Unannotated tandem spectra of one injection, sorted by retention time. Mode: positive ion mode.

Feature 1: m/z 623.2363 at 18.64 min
545.210(0.13)|562.191(0.10)|573.240(0.14)|574.204(0.16)|605.237(1.00)|606.236(0.73)|607.269(0.20)

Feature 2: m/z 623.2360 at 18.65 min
545.199(0.16)|546.238(0.08)|563.234(0.16)|573.183(0.07)|573.278(0.07)|605.241(1.00)|606.237(0.34)|607.273(0.13)

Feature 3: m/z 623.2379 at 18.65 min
500.160(0.09)|535.203(0.07)|545.216(0.16)|546.270(0.08)|563.218(0.09)|573.218(0.12)|596.272(0.08)|605.245(1.00)|605.428(0.08)|606.229(0.32)
607.243(0.15)

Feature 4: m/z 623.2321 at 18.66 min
545.218(0.24)|546.207(0.08)|573.234(0.06)|574.226(0.09)|596.223(0.06)|605.239(1.00)|605.329(0.26)|606.240(0.33)|607.204(0.07)|607.253(0.10)

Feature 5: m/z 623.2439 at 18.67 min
67.050(0.03)|545.235(0.07)|546.250(0.03)|573.207(0.06)|591.203(0.03)|605.245(0.28)|606.238(0.14)|623.250(1.00)

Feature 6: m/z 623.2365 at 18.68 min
327.127(0.08)|545.208(0.17)|545.284(0.10)|563.232(0.10)|573.212(0.12)|605.237(1.00)|606.233(0.45)|607.242(0.17)

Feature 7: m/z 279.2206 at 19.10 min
67.054(0.67)|68.057(0.06)|77.039(0.07)|81.071(1.00)|82.074(0.08)|93.070(0.15)|95.087(0.73)|96.093(0.07)|105.074(0.07)|107.089(0.12)
109.101(0.31)|119.085(0.06)|121.102(0.08)|123.119(0.14)|131.089(0.05)|135.116(0.13)|145.096(0.07)|173.168(0.07)

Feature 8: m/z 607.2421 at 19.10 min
305.261(0.96)|547.302(0.98)|579.259(1.00)|586.214(0.96)

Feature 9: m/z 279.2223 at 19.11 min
67.055(0.72)|69.068(0.06)|79.054(0.10)|81.069(1.00)|83.084(0.07)|91.063(0.06)|93.073(0.14)|95.085(0.99)|97.105(0.07)|107.086(0.06)
109.101(0.63)|110.103(0.08)|111.079(0.05)|119.089(0.07)|121.101(0.13)|123.119(0.17)|137.137(0.09)|243.236(0.06)

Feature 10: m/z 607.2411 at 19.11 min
387.183(0.68)|547.234(1.00)|569.452(0.60)|579.252(0.77)

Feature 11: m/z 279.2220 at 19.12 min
65.040(0.07)|67.054(0.71)|69.070(0.09)|79.053(0.12)|79.090(0.04)|81.070(1.00)|82.074(0.06)|83.087(0.09)|93.073(0.09)|95.085(0.79)
96.089(0.04)|107.085(0.12)|109.102(0.42)|110.107(0.05)|121.102(0.06)|123.118(0.17)|133.103(0.07)|137.131(0.09)|149.131(0.07)|159.127(0.04)
261.230(0.04)

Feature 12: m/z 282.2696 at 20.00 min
67.051(0.12)|69.069(1.00)|70.075(0.08)|71.086(0.24)|72.048(0.05)|72.077(0.05)|79.052(0.15)|81.069(0.28)|83.049(0.08)|83.085(0.85)
84.085(0.07)|85.104(0.20)|86.060(0.18)|93.070(0.23)|95.087(0.24)|97.063(0.30)|97.101(0.49)|98.097(0.04)|100.077(0.19)|101.072(0.05)
107.086(0.16)|109.100(0.15)|111.080(0.14)|111.115(0.21)|114.092(0.23)|121.101(0.18)|125.098(0.10)|128.108(0.12)|135.119(0.11)|135.151(0.07)
149.133(0.08)|151.147(0.05)|165.165(0.04)|167.144(0.05)|240.278(0.05)|265.264(0.04)

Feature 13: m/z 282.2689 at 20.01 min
67.055(0.32)|69.070(1.00)|70.072(0.07)|71.085(0.46)|72.080(0.18)|79.055(0.16)|81.070(0.44)|83.051(0.08)|83.086(0.77)|84.089(0.09)
85.100(0.14)|86.061(0.22)|93.070(0.34)|95.085(0.54)|97.066(0.33)|97.101(0.81)|98.106(0.07)|100.077(0.42)|107.087(0.21)|109.102(0.20)
111.082(0.22)|111.119(0.20)|114.094(0.26)|115.093(0.10)|121.102(0.23)|123.116(0.11)|125.098(0.19)|128.103(0.06)|129.119(0.06)|135.117(0.23)
139.111(0.09)|149.134(0.16)|153.125(0.07)|163.146(0.06)|240.270(0.09)|247.236(0.07)

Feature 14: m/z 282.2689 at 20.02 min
67.054(0.15)|69.070(0.84)|70.070(0.09)|71.086(0.27)|72.045(0.07)|72.082(0.11)|79.055(0.17)|81.070(0.35)|83.048(0.07)|83.085(1.00)
84.084(0.09)|85.102(0.11)|86.060(0.22)|86.097(0.08)|93.070(0.21)|95.085(0.43)|96.086(0.07)|97.066(0.17)|97.100(0.72)|98.106(0.09)
100.077(0.32)|107.085(0.25)|109.102(0.23)|111.081(0.20)|111.118(0.24)|114.093(0.37)|121.103(0.21)|123.115(0.06)|125.097(0.13)|128.108(0.12)
135.115(0.25)|139.111(0.15)|149.132(0.08)|163.148(0.08)|240.262(0.07)|265.263(0.06)

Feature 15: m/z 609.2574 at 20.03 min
591.253(1.00)

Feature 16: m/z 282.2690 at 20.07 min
57.069(0.05)|67.055(0.10)|69.070(0.64)|70.073(0.09)|71.086(0.26)|72.078(0.06)|79.056(0.13)|81.071(0.29)|83.085(1.00)|84.088(0.08)
85.102(0.17)|86.058(0.14)|93.068(0.18)|95.086(0.40)|97.065(0.25)|97.101(0.70)|98.102(0.13)|100.076(0.24)|107.086(0.20)|109.101(0.13)
111.082(0.19)|111.117(0.14)|114.090(0.27)|121.102(0.27)|125.102(0.08)|128.111(0.10)|135.120(0.18)|139.110(0.07)|142.138(0.05)|149.130(0.08)
153.130(0.06)|184.211(0.06)|185.100(0.05)|227.143(0.07)|240.267(0.06)|265.251(0.06)

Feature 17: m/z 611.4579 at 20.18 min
105.069(0.07)|161.136(0.11)|199.200(0.08)|243.225(0.06)|259.205(0.07)|333.239(0.11)|335.255(0.07)|371.064(0.07)|592.261(0.16)|593.464(0.08)
609.276(1.00)

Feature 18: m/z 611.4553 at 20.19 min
259.215(0.13)|333.237(0.15)|335.256(0.09)|375.350(0.08)|577.247(0.09)|592.242(0.09)|592.304(0.15)|593.455(0.12)|609.268(1.00)

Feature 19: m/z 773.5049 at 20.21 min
109.100(0.04)|121.102(0.04)|151.074(0.05)|151.099(0.05)|241.192(0.04)|259.200(0.16)|260.207(0.05)|261.221(0.07)|333.243(0.16)|334.236(0.05)
335.255(0.25)|336.267(0.08)|530.387(0.04)|609.438(0.05)|611.471(1.00)|612.474(0.28)|612.630(0.04)|613.478(0.10)|677.499(0.05)|719.503(0.04)
755.455(0.05)|755.505(0.12)|755.620(0.05)|756.538(0.05)|773.514(0.13)

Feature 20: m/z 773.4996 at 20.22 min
149.137(0.07)|159.124(0.06)|161.127(0.07)|175.143(0.05)|175.198(0.05)|184.073(0.09)|241.194(0.08)|259.207(0.20)|260.204(0.07)|261.219(0.05)
333.245(0.20)|334.246(0.05)|335.260(0.31)|336.264(0.11)|371.357(0.05)|387.280(0.06)|391.267(0.05)|398.242(0.06)|556.446(0.06)|593.448(0.05)
609.447(0.07)|611.462(1.00)|612.474(0.59)|613.474(0.14)|755.518(0.07)|756.484(0.08)|756.558(0.05)

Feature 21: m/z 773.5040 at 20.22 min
81.079(0.06)|159.112(0.05)|161.138(0.05)|179.162(0.05)|227.147(0.05)|241.197(0.06)|247.244(0.06)|259.204(0.26)|332.252(0.06)|333.249(0.16)
334.239(0.09)|335.263(0.31)|336.256(0.12)|433.385(0.05)|593.455(0.10)|609.449(0.10)|611.468(1.00)|612.476(0.42)|613.482(0.14)|738.506(0.07)
755.523(0.05)

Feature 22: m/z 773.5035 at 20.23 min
175.143(0.09)|241.202(0.07)|243.210(0.08)|257.196(0.05)|259.204(0.38)|261.219(0.10)|333.247(0.21)|335.260(0.42)|336.267(0.06)|337.297(0.06)
403.240(0.06)|503.361(0.06)|593.444(0.07)|595.546(0.06)|611.464(1.00)|611.624(0.12)|612.469(0.46)|612.586(0.11)|613.492(0.11)|677.447(0.07)
701.469(0.08)|719.509(0.06)|737.477(0.07)|755.498(0.06)|755.564(0.09)|756.543(0.10)|773.502(0.21)

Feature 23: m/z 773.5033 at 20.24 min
121.095(0.06)|122.121(0.05)|184.071(0.11)|233.190(0.05)|241.204(0.07)|243.244(0.05)|259.208(0.33)|287.250(0.07)|333.243(0.22)|335.257(0.40)
345.239(0.07)|403.244(0.06)|593.476(0.06)|594.456(0.09)|611.466(1.00)|612.465(0.39)|613.485(0.10)|653.530(0.07)|737.500(0.06)|755.514(0.06)
756.547(0.07)|773.514(0.16)

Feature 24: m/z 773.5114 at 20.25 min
109.102(0.05)|119.083(0.05)|123.130(0.06)|145.113(0.05)|147.114(0.06)|184.071(0.05)|231.179(0.06)|233.236(0.05)|241.195(0.06)|259.209(0.26)
261.228(0.07)|333.243(0.23)|333.293(0.13)|334.243(0.10)|335.257(0.35)|336.258(0.08)|421.315(0.06)|436.329(0.05)|497.338(0.05)|593.453(0.07)
611.471(1.00)|611.664(0.07)|612.475(0.30)|613.489(0.07)|623.436(0.05)|719.509(0.05)|738.505(0.06)|755.526(0.08)

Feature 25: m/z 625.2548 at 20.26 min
133.122(0.04)|538.263(0.04)|565.239(0.07)|566.255(0.08)|607.277(0.04)|625.264(1.00)

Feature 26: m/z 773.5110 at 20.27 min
95.096(0.06)|99.050(0.05)|121.099(0.06)|159.119(0.05)|161.130(0.07)|184.078(0.05)|239.152(0.05)|241.197(0.09)|259.204(0.22)|260.208(0.08)
261.227(0.07)|332.269(0.05)|333.244(0.23)|335.260(0.21)|375.254(0.06)|433.320(0.06)|469.365(0.06)|495.356(0.05)|548.913(0.06)|593.453(0.05)
611.472(1.00)|612.471(0.37)|613.486(0.09)|623.504(0.07)|754.536(0.07)|756.561(0.05)|773.515(0.18)

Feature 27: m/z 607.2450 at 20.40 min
69.072(0.06)|175.110(0.06)|203.156(0.05)|591.421(0.06)|607.251(1.00)

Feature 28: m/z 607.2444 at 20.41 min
547.220(0.07)|595.820(0.05)|607.248(1.00)

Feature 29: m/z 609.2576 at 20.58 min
531.299(0.26)|591.258(1.00)|607.235(0.26)|607.317(0.18)

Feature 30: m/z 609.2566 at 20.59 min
531.239(0.18)|569.914(0.17)|591.267(1.00)|592.268(0.45)|593.515(0.13)|607.260(0.18)

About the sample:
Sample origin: Eremophila glabra
Acquired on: micrOTOF-Q II
Study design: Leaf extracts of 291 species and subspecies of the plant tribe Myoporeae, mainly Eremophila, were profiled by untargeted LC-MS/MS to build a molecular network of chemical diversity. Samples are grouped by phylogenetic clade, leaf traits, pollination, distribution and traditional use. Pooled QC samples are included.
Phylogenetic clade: h14
Setting: eremean
Material: leaf extract
Data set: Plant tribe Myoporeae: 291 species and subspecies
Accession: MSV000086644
